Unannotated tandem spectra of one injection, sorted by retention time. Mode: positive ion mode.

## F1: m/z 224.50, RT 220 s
* 128.0606,21
* 142.0848,34
* 149.0234,63
* 176.0645,35
* 177.0588,23
* 203.0534,65
* 204.0620,22
* 205.1587,100
* 219.1749,42
* 220.1816,34

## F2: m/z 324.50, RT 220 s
* 132.1021,42
* 159.0275,22
* 165.0537,20
* 176.0658,100
* 192.0401,52
* 197.9286,20
* 199.1669,27
* 203.0520,52
* 204.0610,23
* 226.0453,34

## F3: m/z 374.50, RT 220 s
* 73.0470,22
* 149.0220,15
* 267.0006,60
* 268.0000,17
* 268.9953,13
* 355.0726,100
* 356.0739,44
* 357.0670,24
* 371.1029,46
* 372.1024,18

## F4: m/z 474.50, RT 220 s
* 147.0638,22
* 221.0856,32
* 341.0145,100
* 342.0160,27
* 369.1222,21
* 429.0820,72
* 430.0842,20
* 445.1190,86
* 446.1194,31
* 447.1114,27

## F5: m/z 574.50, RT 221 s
* 112.8958,60
* 176.0672,54
* 192.0386,57
* 207.0277,55
* 221.0843,100
* 266.9992,36
* 282.0467,64
* 307.9474,65
* 313.2789,39
* 371.1128,42

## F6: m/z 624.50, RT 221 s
* 221.0879,12
* 281.0527,11
* 313.2864,9
* 355.0696,45
* 356.0730,19
* 357.0712,15
* 400.9928,9
* 610.1863,100
* 611.1849,44
* 612.1774,23

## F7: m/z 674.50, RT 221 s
* 221.0807,42
* 341.0157,41
* 342.0256,51
* 355.0770,60
* 381.2523,27
* 402.9897,21
* 429.0856,100
* 430.0881,28
* 670.6531,22
* 672.4631,18

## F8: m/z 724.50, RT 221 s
* 112.8945,67
* 114.8903,56
* 207.0188,66
* 219.0256,53
* 365.9129,48
* 467.3725,45
* 710.5497,44
* 710.6422,44
* 711.7042,100
* 712.4466,89

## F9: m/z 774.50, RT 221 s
* 281.0482,25
* 481.3574,21
* 495.4373,23
* 551.5171,22
* 758.2238,100
* 759.2190,70
* 760.2217,80
* 760.7838,17
* 761.7579,17
* 769.6125,22

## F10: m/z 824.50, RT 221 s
* 112.8947,74
* 219.0283,86
* 355.0735,87
* 791.6606,65
* 812.5058,66
* 813.6333,82
* 814.3828,82
* 818.6037,66
* 818.8219,66
* 822.7613,100

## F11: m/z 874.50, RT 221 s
* 112.8950,100
* 114.8952,29
* 551.5082,68
* 577.5153,87
* 579.5226,38
* 599.5032,24
* 851.5314,21
* 853.7994,49
* 854.7116,49
* 864.3211,21

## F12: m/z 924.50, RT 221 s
* 112.8945,48
* 257.9854,29
* 832.3706,51
* 865.6752,26
* 872.3861,26
* 906.2472,31
* 908.2734,36
* 912.9313,27
* 922.0110,100
* 922.0769,27

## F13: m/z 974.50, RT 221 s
* 112.8936,46
* 220.0292,40
* 221.0820,41
* 242.0151,39
* 740.5482,39
* 833.7279,42
* 922.8618,44
* 951.6203,100
* 956.9601,45
* 958.6384,45

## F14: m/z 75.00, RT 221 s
* 53.0022,11
* 55.0529,12
* 56.0498,7
* 59.0505,100
* 60.0440,46
* 61.0330,35
* 65.0390,9
* 69.0450,18
* 70.0627,6
* 73.0650,4

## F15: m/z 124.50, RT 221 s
* 58.0655,28
* 59.0493,18
* 69.0702,20
* 70.0649,11
* 73.0654,12
* 84.0447,14
* 86.0967,100
* 87.1007,10
* 91.0552,15
* 118.0865,54

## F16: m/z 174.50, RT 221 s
* 91.0543,57
* 95.0502,24
* 119.0490,46
* 123.0436,50
* 136.0750,100
* 147.0430,20
* 162.1117,52
* 165.0541,59
* 169.0352,30
* 171.1125,32

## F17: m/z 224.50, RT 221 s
* 69.0684,18
* 129.0690,23
* 142.0867,21
* 145.1010,17
* 149.0219,56
* 159.0668,19
* 203.0524,46
* 205.1594,100
* 219.1730,28
* 220.1806,33

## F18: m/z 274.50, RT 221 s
* 121.0295,7
* 132.1017,9
* 137.0478,6
* 149.0242,100
* 150.0278,14
* 154.0861,6
* 176.0657,8
* 205.0866,10
* 226.0447,6
* 258.1141,8

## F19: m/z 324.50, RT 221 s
* 96.9215,27
* 132.1029,46
* 164.9228,28
* 176.0668,100
* 182.0833,31
* 192.0408,52
* 197.9290,43
* 203.0506,81
* 204.0624,40
* 226.0452,29

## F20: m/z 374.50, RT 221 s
* 73.0469,34
* 149.0238,27
* 176.0653,18
* 266.9986,82
* 268.9942,24
* 355.0723,100
* 356.0707,39
* 357.0742,26
* 371.1025,58
* 372.1053,25

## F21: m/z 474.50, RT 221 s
* 147.0661,24
* 207.0330,24
* 221.0824,25
* 341.0169,100
* 342.0181,35
* 429.0894,77
* 430.0840,25
* 445.1241,88
* 446.1222,39
* 447.1119,52

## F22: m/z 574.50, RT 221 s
* 112.8968,76
* 176.0669,69
* 221.0901,87
* 222.0799,97
* 354.8977,80
* 448.6532,69
* 551.2278,69
* 552.5029,92
* 557.1387,100
* 558.4606,77

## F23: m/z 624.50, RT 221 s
* 221.0800,13
* 281.0522,12
* 355.0665,60
* 356.0704,23
* 357.0697,14
* 610.1860,100
* 611.1867,49
* 612.1841,54
* 613.1760,10
* 614.1884,11

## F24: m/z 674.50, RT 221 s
* 219.0286,36
* 341.0168,65
* 355.0713,64
* 429.0924,100
* 488.6602,32
* 540.8242,45
* 584.7342,41
* 616.6429,53
* 657.5081,55
* 660.5396,43

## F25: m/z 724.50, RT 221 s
* 112.8954,100
* 114.8959,30
* 208.0023,33
* 242.0215,34
* 296.0990,58
* 439.3393,26
* 509.8224,28
* 694.6949,32
* 715.7258,41
* 715.7522,25

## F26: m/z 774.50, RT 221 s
* 112.8969,22
* 281.0595,32
* 341.0030,31
* 754.6066,31
* 758.2261,100
* 759.2271,95
* 760.2185,74
* 761.2217,79
* 762.2177,26
* 772.8203,26

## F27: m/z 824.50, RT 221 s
* 112.8946,38
* 219.0275,47
* 355.0661,100
* 610.5072,35
* 694.2599,56
* 783.4407,39
* 801.5412,30
* 801.8730,40
* 812.6625,30
* 812.8356,40

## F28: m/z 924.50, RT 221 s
* 112.8939,35
* 192.0325,15
* 221.0904,16
* 439.8575,17
* 607.5701,17
* 723.7957,29
* 902.3795,25
* 905.8402,16
* 908.2560,33
* 922.0260,100

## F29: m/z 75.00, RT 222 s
* 51.0209,5
* 52.0192,4
* 52.9997,10
* 53.0377,6
* 56.0481,7
* 59.0497,100
* 60.0428,48
* 61.0345,33
* 65.0380,15
* 69.0430,26

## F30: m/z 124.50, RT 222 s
* 58.0656,20
* 59.0494,19
* 69.0711,13
* 70.0655,14
* 73.0642,13
* 84.0438,11
* 86.0966,100
* 87.0993,14
* 91.0547,14
* 118.0866,43

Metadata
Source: Homo sapiens
Acquired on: TripleTOF 5600+
Study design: Serum metabolomics of patients with non-alcoholic steatohepatitis (NASH) and patients with hepatocellular carcinoma arising on a NASH background (NASH-HCC). The study looks for metabolites and pathways that separate the two groups.
Sample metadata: material: serum; method: SWATH positive mode; clinical group: NASH with hepatocellular carcinoma
Project: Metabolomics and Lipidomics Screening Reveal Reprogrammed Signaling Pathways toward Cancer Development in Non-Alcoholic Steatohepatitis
